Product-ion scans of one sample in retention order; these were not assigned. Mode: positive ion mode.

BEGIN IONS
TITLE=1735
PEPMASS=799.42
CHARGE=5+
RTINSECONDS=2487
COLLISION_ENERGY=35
1005.89 29
992.80 48
988.50 22
942.19 23
935.86 79
931.39 100
926.80 40
900.79 24
882.75 14
862.33 21
856.23 24
850.23 33
831.85 17
827.36 16
788.95 28
787.46 28
785.42 18
783.67 14
781.21 17
766.00 15
759.98 16
748.99 29
726.12 13
705.64 52
670.98 25
664.89 14
662.07 16
658.90 15
END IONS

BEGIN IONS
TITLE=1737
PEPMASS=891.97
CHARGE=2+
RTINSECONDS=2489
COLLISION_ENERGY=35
1186.80 19
1087.66 100
770.98 49
728.62 5
696.38 30
678.45 9
597.45 5
583.38 5
579.25 7
454.26 5
END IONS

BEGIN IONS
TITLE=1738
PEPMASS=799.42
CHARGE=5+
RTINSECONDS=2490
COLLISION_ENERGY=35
1005.81 24
993.23 17
992.54 34
988.54 18
987.66 13
983.77 15
942.20 15
935.87 72
931.38 100
926.84 41
900.52 16
862.43 22
856.32 25
850.27 31
832.10 12
827.35 15
788.96 23
787.46 25
785.38 17
783.83 12
781.72 17
765.93 13
749.62 11
748.96 23
705.62 39
670.95 29
665.06 17
662.23 30
END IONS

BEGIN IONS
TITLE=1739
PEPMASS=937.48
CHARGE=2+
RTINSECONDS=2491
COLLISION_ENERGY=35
1450.77 52
1449.81 100
1449.20 11
1352.72 5
1199.65 7
1181.55 7
1149.64 8
1148.60 22
1098.55 9
1062.61 5
1061.66 12
919.34 5
886.55 5
881.25 18
875.60 15
777.56 6
776.43 27
775.15 15
725.65 52
686.53 4
676.44 6
675.45 32
674.47 6
425.12 11
397.33 10
312.13 7
END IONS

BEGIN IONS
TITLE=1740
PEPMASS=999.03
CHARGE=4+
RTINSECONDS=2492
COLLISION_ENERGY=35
1253.59 100
1252.77 8
1247.87 7
1247.21 6
END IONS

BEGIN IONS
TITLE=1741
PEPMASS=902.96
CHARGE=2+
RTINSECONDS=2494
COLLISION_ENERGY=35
1209.73 8
1208.75 19
1111.81 8
1110.72 37
1109.68 76
1091.65 9
1088.63 6
1087.62 9
1078.63 33
1077.57 79
1060.55 25
1059.55 48
894.04 13
885.63 13
870.83 7
838.52 7
835.49 14
782.63 53
781.94 68
750.53 16
729.53 29
728.53 100
718.31 7
700.27 6
696.34 8
579.27 10
454.23 7
355.25 7
END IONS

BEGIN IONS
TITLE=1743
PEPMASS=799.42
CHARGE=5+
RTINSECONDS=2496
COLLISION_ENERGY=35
1097.90 13
1005.92 29
996.97 13
993.23 34
992.57 27
942.41 20
935.92 100
931.47 97
926.94 45
901.24 17
885.28 13
862.33 29
856.47 22
850.69 23
850.05 20
831.91 13
827.38 19
788.79 29
787.47 17
785.41 23
766.18 21
749.74 20
748.95 38
726.34 16
705.69 54
671.05 37
662.35 30
658.99 18
END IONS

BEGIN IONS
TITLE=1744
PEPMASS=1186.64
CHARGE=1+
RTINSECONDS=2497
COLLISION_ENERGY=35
1169.69 6
1168.60 36
1167.66 7
1151.57 4
1087.57 5
1058.64 8
1022.53 7
990.68 5
939.53 10
843.63 10
840.42 6
826.47 8
728.63 100
728.02 32
711.42 4
710.31 9
580.48 7
560.51 6
481.30 9
END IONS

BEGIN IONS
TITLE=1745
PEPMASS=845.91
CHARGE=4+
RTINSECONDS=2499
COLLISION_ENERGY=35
1146.76 6
1145.67 21
1144.68 67
1119.74 86
1119.13 100
1079.77 12
1079.10 44
1073.31 8
1063.24 59
1062.55 64
1046.15 28
1005.29 8
969.84 9
884.51 9
828.35 9
827.46 16
818.59 6
815.40 8
813.87 8
746.89 21
746.16 9
737.46 9
731.61 11
730.52 13
708.81 16
573.59 14
572.90 69
564.18 8
END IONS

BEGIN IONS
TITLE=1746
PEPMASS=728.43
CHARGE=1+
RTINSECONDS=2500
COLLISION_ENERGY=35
718.76 28
711.56 22
710.51 100
709.70 34
692.73 9
600.46 19
582.44 36
565.31 7
564.33 37
560.35 33
554.35 11
494.37 14
489.33 9
481.26 90
471.31 7
464.24 22
463.24 9
453.29 39
436.42 12
393.04 27
368.21 93
361.25 11
351.24 9
350.26 9
322.14 8
301.15 12
257.28 12
240.12 11
END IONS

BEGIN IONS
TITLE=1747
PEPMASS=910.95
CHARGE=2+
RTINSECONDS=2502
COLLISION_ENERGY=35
1126.61 14
1125.71 30
1094.63 24
1093.51 61
1076.57 37
1075.58 68
996.58 10
995.62 19
949.68 8
902.77 12
902.03 30
893.46 100
892.59 21
888.95 11
880.65 12
879.97 13
866.64 9
847.73 10
846.91 25
838.27 37
829.25 9
790.16 52
780.75 8
766.40 7
729.53 24
728.49 98
727.85 8
722.32 9
END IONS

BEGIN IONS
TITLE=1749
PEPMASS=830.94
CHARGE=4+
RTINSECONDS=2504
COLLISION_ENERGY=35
1283.97 18
1240.90 14
1109.63 14
1069.77 19
1060.53 21
1058.89 28
1058.24 23
1027.62 14
1002.33 62
1001.55 56
947.74 14
944.79 18
932.56 15
881.92 15
818.88 100
818.05 21
816.86 25
816.07 14
814.60 30
813.69 14
773.76 25
773.10 30
760.67 25
759.53 25
758.45 43
653.18 18
605.58 16
379.97 19
END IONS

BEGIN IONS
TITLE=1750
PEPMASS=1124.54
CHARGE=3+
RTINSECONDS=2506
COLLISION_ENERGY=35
1688.83 15
1687.86 33
1685.91 26
1684.76 100
1613.55 21
1572.71 15
1571.69 41
1566.18 17
1443.71 26
1400.51 18
1399.58 45
1372.77 37
1257.69 34
1190.39 29
1145.83 31
1144.71 86
1106.75 20
1105.87 42
1098.65 14
1092.02 19
1058.68 14
1058.04 27
993.37 17
987.11 54
901.16 68
845.17 65
844.51 67
818.51 28
END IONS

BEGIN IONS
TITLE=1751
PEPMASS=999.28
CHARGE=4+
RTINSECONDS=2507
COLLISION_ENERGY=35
1253.72 100
1253.04 26
1247.90 9
1247.27 9
981.07 6
END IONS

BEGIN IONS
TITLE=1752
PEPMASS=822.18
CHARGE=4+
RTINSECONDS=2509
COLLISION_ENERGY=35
1163.84 17
1163.13 24
1050.30 12
1031.78 19
983.72 33
962.66 12
961.58 27
959.88 21
949.84 38
903.29 15
902.27 68
893.58 37
874.56 37
809.11 15
805.53 11
804.70 20
776.01 62
736.12 11
733.68 100
724.51 11
716.19 16
686.14 14
675.99 39
666.57 21
665.84 13
601.78 17
483.86 10
481.38 17
END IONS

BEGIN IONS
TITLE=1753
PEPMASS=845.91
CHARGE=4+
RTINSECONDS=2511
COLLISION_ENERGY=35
1145.67 10
1144.64 45
1119.23 100
1079.03 52
1062.76 59
1062.15 7
1050.62 5
1049.75 8
1046.00 16
884.25 5
834.04 5
829.25 5
828.47 10
827.47 18
818.86 6
815.60 6
813.67 7
812.94 9
746.55 24
737.29 5
731.55 5
730.57 16
729.52 5
708.72 10
573.62 8
572.94 35
564.15 7
431.27 5
END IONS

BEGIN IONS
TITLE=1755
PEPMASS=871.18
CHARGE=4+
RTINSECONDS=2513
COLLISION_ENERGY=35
1199.28 7
1198.40 100
1148.86 35
1088.64 13
1087.67 48
1055.82 20
971.75 20
843.56 6
800.85 9
799.28 56
766.34 15
728.45 10
544.53 46
END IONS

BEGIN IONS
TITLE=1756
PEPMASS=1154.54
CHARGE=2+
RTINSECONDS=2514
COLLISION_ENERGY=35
1648.63 11
1526.91 12
1433.65 12
1328.71 11
1226.63 12
1137.34 17
1136.44 100
1135.57 29
1132.62 12
1131.69 17
1130.72 13
1121.55 13
1118.27 19
1110.95 11
1110.22 23
1105.00 14
1097.49 20
1081.08 11
1062.94 12
1060.25 11
1046.36 12
1039.64 12
963.50 10
932.56 10
896.79 16
840.25 31
835.65 16
651.45 18
END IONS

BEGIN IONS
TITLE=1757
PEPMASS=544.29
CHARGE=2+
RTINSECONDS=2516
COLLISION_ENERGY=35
990.56 10
844.57 20
843.54 73
729.51 20
728.41 100
361.26 7
360.22 49
245.04 11
217.15 17
END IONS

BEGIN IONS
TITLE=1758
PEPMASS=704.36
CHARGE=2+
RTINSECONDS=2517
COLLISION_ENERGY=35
1206.81 11
992.71 11
936.77 33
892.62 13
891.14 15
800.28 13
695.43 24
694.81 31
692.33 14
687.42 22
686.29 100
685.50 46
681.75 15
677.91 11
674.57 18
666.82 29
658.38 13
641.63 18
618.32 25
616.50 30
606.55 13
605.85 23
590.14 33
569.06 13
565.41 43
529.65 12
501.72 12
358.25 14
END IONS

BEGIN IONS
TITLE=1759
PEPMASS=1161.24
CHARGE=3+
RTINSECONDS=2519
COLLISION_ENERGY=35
1942.97 11
1941.99 15
1543.09 6
1541.92 34
1540.80 51
1440.02 13
1378.80 14
1378.00 48
1372.83 9
1310.42 7
1214.59 7
1199.00 23
1198.25 24
1189.54 5
1186.76 9
1181.52 10
1139.83 7
1138.36 15
1089.68 6
1088.66 43
1087.68 100
1087.02 14
1068.51 6
971.74 30
962.60 6
914.96 5
729.56 10
728.45 43
END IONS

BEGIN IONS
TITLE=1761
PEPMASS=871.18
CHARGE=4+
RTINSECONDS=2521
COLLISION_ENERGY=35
1199.34 8
1198.40 100
1148.90 36
1112.95 4
1088.66 15
1087.66 52
1056.16 9
1055.52 11
972.20 7
971.47 11
843.53 6
799.32 58
766.29 19
728.58 8
594.11 4
545.03 11
544.36 39
END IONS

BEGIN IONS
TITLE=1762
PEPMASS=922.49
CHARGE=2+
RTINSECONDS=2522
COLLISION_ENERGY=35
1640.81 42
1622.80 16
1459.74 54
1372.73 47
1343.61 67
1325.72 21
1315.74 13
1229.64 78
1211.65 25
1202.66 76
1130.54 27
1087.63 42
1001.49 30
983.52 21
974.52 100
904.65 18
870.45 46
852.50 26
843.53 70
786.96 12
757.39 23
739.54 16
714.47 44
642.41 13
624.47 18
615.47 95
614.86 16
501.35 63
END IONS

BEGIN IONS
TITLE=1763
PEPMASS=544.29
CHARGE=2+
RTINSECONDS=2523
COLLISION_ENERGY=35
990.58 12
844.54 17
843.54 81
729.52 20
728.46 100
361.25 7
360.15 51
245.05 13
217.09 17
END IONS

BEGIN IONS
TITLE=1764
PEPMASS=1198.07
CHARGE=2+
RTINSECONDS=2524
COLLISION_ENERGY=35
1942.88 30
1941.91 54
1791.94 29
1790.86 51
1635.86 21
1634.83 49
1571.70 27
1457.60 34
1310.62 34
1184.70 22
1184.10 35
1182.58 26
1181.57 100
1180.69 43
1179.98 26
1175.99 37
1141.77 75
1132.91 40
1114.35 28
1085.68 41
1077.12 21
1068.60 33
1035.65 35
1035.00 53
1026.50 24
938.44 34
896.28 35
824.51 24
END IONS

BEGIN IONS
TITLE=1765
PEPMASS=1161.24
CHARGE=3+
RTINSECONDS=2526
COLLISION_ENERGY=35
1942.95 9
1941.88 15
1541.94 27
1540.89 44
1439.61 9
1378.85 10
1378.04 44
1372.72 6
1347.02 5
1337.78 6
1310.55 7
1199.32 7
1198.41 35
1189.99 5
1187.75 5
1186.70 8
1181.64 6
1138.40 8
1089.57 6
1088.66 31
1087.61 100
1035.58 5
972.18 18
971.46 15
962.72 5
906.27 6
729.58 7
728.49 38
END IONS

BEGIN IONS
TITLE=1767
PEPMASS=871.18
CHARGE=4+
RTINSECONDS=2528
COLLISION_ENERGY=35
1198.79 99
1198.11 100
1149.33 30
1148.69 36
1133.85 10
1112.79 6
1090.67 4
1088.65 29
1087.64 92
1079.17 7
1055.81 36
990.59 5
971.78 32
843.51 11
831.51 5
800.91 5
799.42 98
798.76 5
766.38 34
760.13 4
757.00 5
729.55 4
728.49 18
593.87 4
544.96 23
544.35 60
360.11 4
END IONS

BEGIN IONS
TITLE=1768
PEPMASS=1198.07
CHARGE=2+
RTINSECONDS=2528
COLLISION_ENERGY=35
1942.96 24
1942.01 36
1791.96 33
1790.99 56
1763.85 20
1634.97 38
1571.68 28
1457.58 31
1358.42 23
1310.61 40
1184.43 65
1182.68 31
1181.55 100
1180.59 61
1179.51 20
1175.89 33
1141.82 68
1132.65 20
1116.66 20
1114.41 40
1105.39 24
1085.62 49
1077.26 24
1068.50 23
1035.29 71
938.56 33
896.10 28
824.57 21
END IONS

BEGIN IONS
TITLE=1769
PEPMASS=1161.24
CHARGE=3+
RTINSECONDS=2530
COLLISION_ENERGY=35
1943.00 11
1941.94 16
1543.00 8
1541.91 29
1540.84 52
1440.40 6
1439.67 11
1378.42 44
1377.66 26
1372.80 7
1310.62 10
1214.82 8
1199.17 12
1198.39 39
1186.71 8
1181.53 8
1148.69 9
1140.26 7
1138.77 9
1138.11 11
1088.65 43
1087.62 100
1086.90 10
1068.54 7
971.83 29
914.93 6
729.44 10
728.48 41
END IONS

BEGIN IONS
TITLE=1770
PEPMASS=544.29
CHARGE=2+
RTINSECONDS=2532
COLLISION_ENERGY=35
991.52 6
990.56 11
844.52 23
843.49 88
729.51 27
728.47 100
535.67 4
526.34 4
361.19 9
360.16 55
245.07 13
217.07 16
END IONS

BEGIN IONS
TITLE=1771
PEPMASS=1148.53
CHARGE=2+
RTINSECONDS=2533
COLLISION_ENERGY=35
1691.91 27
1664.72 18
1535.68 52
1457.65 31
1391.37 20
1310.48 26
1181.53 41
1134.52 31
1130.76 100
1129.73 40
1126.92 29
1125.89 48
1120.47 17
1115.82 50
1115.14 27
1097.73 22
1092.26 29
1091.40 27
1083.69 20
1082.94 25
1074.56 22
1064.64 39
986.66 29
985.57 40
976.71 19
905.31 26
839.51 27
790.71 17
END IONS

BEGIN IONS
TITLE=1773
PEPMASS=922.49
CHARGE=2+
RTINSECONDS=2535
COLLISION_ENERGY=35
1640.68 44
1622.67 14
1459.68 45
1372.67 48
1343.66 64
1325.59 17
1315.69 15
1229.50 78
1211.56 27
1202.61 74
1130.63 22
1112.47 15
1087.58 38
1001.46 31
983.47 19
974.54 100
904.52 40
891.28 25
870.60 38
852.44 25
849.14 17
843.57 79
807.50 21
757.43 21
714.57 43
624.58 17
615.46 88
501.43 52
END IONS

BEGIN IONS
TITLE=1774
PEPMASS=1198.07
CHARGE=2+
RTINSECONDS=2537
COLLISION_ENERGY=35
1942.95 29
1941.87 50
1911.10 24
1791.98 31
1790.90 51
1635.80 42
1634.73 36
1457.66 35
1378.92 28
1377.64 29
1310.74 32
1184.09 27
1181.58 100
1180.66 65
1179.50 22
1175.54 27
1167.19 29
1148.87 24
1141.87 93
1133.01 48
1114.24 41
1085.64 49
1077.35 25
1068.76 26
1068.09 27
1035.13 62
1026.32 30
938.63 55
END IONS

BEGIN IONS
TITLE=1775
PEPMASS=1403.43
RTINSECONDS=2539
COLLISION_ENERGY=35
1385.75 71
1381.87 30
1380.89 48
1378.40 31
1371.03 100
1359.69 35
1354.97 47
1354.21 66
1348.98 67
1344.76 45
1338.52 35
1330.34 36
1327.95 37
1304.39 26
1294.34 47
1284.46 30
1145.86 25
1047.52 29
1033.69 23
END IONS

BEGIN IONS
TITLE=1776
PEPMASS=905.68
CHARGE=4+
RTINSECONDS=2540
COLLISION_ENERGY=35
1222.62 11
1184.69 16
1182.00 8
1139.90 19
1135.75 9
1134.29 13
1112.55 11
1021.33 10
985.83 8
971.77 9
892.44 8
889.97 100
887.67 13
885.57 18
875.79 24
874.17 15
855.32 62
854.67 19
853.51 8
850.92 36
850.32 9
846.80 8
839.23 19
834.89 9
790.29 10
733.59 10
527.76 8
473.33 14
END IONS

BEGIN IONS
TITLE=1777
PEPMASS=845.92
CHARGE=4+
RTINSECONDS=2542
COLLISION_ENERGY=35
1145.68 12
1144.62 27
1119.46 100
1118.69 5
1079.25 31
1073.05 5
1063.68 5
1062.77 54
1046.17 14
1008.50 7
1005.20 6
829.45 4
828.41 11
827.36 11
818.63 5
746.65 15
731.58 6
730.43 10
709.35 6
708.72 7
573.04 47
564.80 5
END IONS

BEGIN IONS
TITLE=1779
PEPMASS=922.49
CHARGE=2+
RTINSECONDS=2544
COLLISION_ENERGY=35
1640.79 40
1459.78 45
1372.78 39
1343.61 66
1325.59 24
1315.77 20
1229.56 88
1211.70 19
1202.70 68
1130.58 27
1087.62 45
1001.51 29
983.55 22
974.72 100
974.08 15
905.29 17
904.39 34
891.36 25
870.42 52
852.66 26
843.60 74
807.59 24
757.48 21
739.34 17
714.47 46
624.51 19
615.38 94
501.34 55
END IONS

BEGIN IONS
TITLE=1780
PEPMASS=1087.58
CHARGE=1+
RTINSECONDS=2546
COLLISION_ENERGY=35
1069.64 8
959.48 4
941.43 6
843.48 5
840.41 16
728.54 100
727.42 11
710.48 5
481.26 11
368.22 6
END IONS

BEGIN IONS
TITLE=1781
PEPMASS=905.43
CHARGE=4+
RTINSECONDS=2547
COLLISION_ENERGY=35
1283.52 13
1223.60 8
1222.63 14
1184.70 14
1139.57 28
1135.42 14
1134.05 15
1112.69 8
1110.63 8
1021.25 11
985.76 9
889.88 95
887.48 9
885.52 28
882.56 11
875.98 21
874.21 9
873.42 15
855.05 100
853.71 11
850.85 43
846.53 16
839.15 27
834.84 14
733.68 15
572.33 8
528.04 11
473.33 14
END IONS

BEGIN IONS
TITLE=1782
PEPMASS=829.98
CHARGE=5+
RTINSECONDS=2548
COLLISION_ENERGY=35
905.76 100
797.71 9
END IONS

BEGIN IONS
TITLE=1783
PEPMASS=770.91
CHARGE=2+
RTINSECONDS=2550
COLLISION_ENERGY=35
1186.67 7
1088.67 7
1087.61 100
728.59 12
544.42 6
454.15 17
426.20 11
355.23 10
END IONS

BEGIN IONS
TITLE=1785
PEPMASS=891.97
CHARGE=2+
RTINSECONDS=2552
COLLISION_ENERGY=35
1187.76 7
1186.72 20
1088.61 37
1087.61 100
771.23 67
728.61 5
697.47 6
696.41 37
678.28 12
597.30 6
583.37 5
579.26 10
454.24 6
END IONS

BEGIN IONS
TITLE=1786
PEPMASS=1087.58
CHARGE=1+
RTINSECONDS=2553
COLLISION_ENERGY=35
1069.57 11
941.41 8
843.48 7
840.44 17
728.47 100
727.43 14
710.41 5
481.24 11
368.22 5
END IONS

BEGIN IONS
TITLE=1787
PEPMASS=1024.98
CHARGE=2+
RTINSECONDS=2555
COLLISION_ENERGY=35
1774.80 20
1773.61 32
1674.60 21
1656.57 16
1610.68 23
1604.74 17
1603.63 31
1539.80 19
1517.70 37
1516.59 100
1411.77 20
1410.71 47
1403.59 25
1280.88 15
1279.86 42
1279.21 20
1256.56 28
1150.62 46
1141.44 65
909.59 19
908.51 85
899.33 20
870.08 16
793.48 43
770.22 21
646.34 21
533.39 72
446.31 20
END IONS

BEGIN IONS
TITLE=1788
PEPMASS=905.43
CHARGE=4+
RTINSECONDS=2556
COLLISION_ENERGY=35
1283.96 7
1223.68 8
1222.63 14
1184.65 6
1181.96 9
1139.89 26
1135.30 14
1134.21 9
1118.84 7
1050.01 9
1021.33 9
892.76 6
889.95 100
886.00 6
885.28 12
875.98 21
871.70 8
855.16 93
853.59 8
850.84 47
846.19 11
839.32 19
834.87 14
825.73 8
733.46 7
709.54 7
528.01 11
473.37 12
END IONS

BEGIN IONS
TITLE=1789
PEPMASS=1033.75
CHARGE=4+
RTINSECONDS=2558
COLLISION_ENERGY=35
1378.91 16
1329.50 59
1328.88 16
1292.04 18
1291.25 93
1285.51 30
1248.46 26
1215.38 26
1201.89 19
1177.19 65
1171.12 38
1165.17 26
1148.66 26
1139.37 20
1133.42 30
1127.53 18
1105.80 22
1101.69 24
1076.77 57
1016.42 26
1015.55 33
995.39 100
989.56 17
983.16 15
904.42 24
829.58 25
716.43 15
603.41 32
END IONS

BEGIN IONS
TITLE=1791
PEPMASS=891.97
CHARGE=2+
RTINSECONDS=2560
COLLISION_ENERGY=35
1187.69 8
1186.68 17
1088.67 36
1087.64 100
771.22 70
728.50 6
697.46 7
696.33 38
678.34 10
597.35 6
583.34 5
579.30 8
454.22 6
END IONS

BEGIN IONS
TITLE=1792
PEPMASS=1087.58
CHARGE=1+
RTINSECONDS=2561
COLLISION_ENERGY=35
1069.62 12
941.55 7
843.53 5
840.43 18
728.45 100
727.41 12
710.46 5
481.27 13
368.20 6
END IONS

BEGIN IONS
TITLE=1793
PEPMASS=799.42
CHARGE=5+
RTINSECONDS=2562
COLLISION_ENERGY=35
1149.76 26
1148.96 100
1142.40 62
1141.52 42
1133.90 27
1056.45 39
1055.67 44
1005.80 31
992.72 57
972.19 74
971.48 29
935.82 80
931.38 98
926.88 35
906.87 75
882.68 24
862.29 28
850.34 39
787.46 36
783.91 27
781.63 27
766.18 71
761.67 53
749.12 48
705.74 47
670.93 35
664.83 24
662.27 29
END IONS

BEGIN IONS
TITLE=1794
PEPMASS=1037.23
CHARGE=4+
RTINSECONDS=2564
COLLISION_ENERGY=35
1207.46 100
1206.72 9
1201.83 5
1201.22 6
1186.03 8
1139.67 7
997.18 55
956.62 26
905.89 34
901.33 4
END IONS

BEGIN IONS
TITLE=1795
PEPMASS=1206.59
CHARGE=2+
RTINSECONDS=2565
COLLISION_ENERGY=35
1918.91 28
1849.00 15
1848.01 36
1777.89 20
1776.85 32
1705.98 15
1634.60 14
1574.40 20
1486.79 14
1437.62 28
1424.56 22
1188.78 39
1185.88 100
1181.63 23
1179.93 22
1170.18 19
1167.16 19
1139.50 59
1133.79 37
1124.25 14
1118.15 27
1115.37 30
1095.63 23
1087.40 14
1086.69 49
1030.00 18
1021.39 15
988.65 51
END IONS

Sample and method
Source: Homo sapiens
Acquired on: Thermo LTQ XL
Preparation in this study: Sweat pooled, frozen, lyophilized; SDS-PAGE in 2 gels (175 ug peptides or 2 ug protein), slices excised, in-gel digested, reversed-phase nanoLC-MS/MS (Easy-Spray PepMap) on LTQ XL.
Sample: treatment: exercise on treadmill; method: gel loaded with 2ug_Protein; fraction: gel slice F; material: sweat; chromatography: Reversed phase; Easy-Spray PepMap 50µm x 150µm, 100Å, 2µm
Dataset: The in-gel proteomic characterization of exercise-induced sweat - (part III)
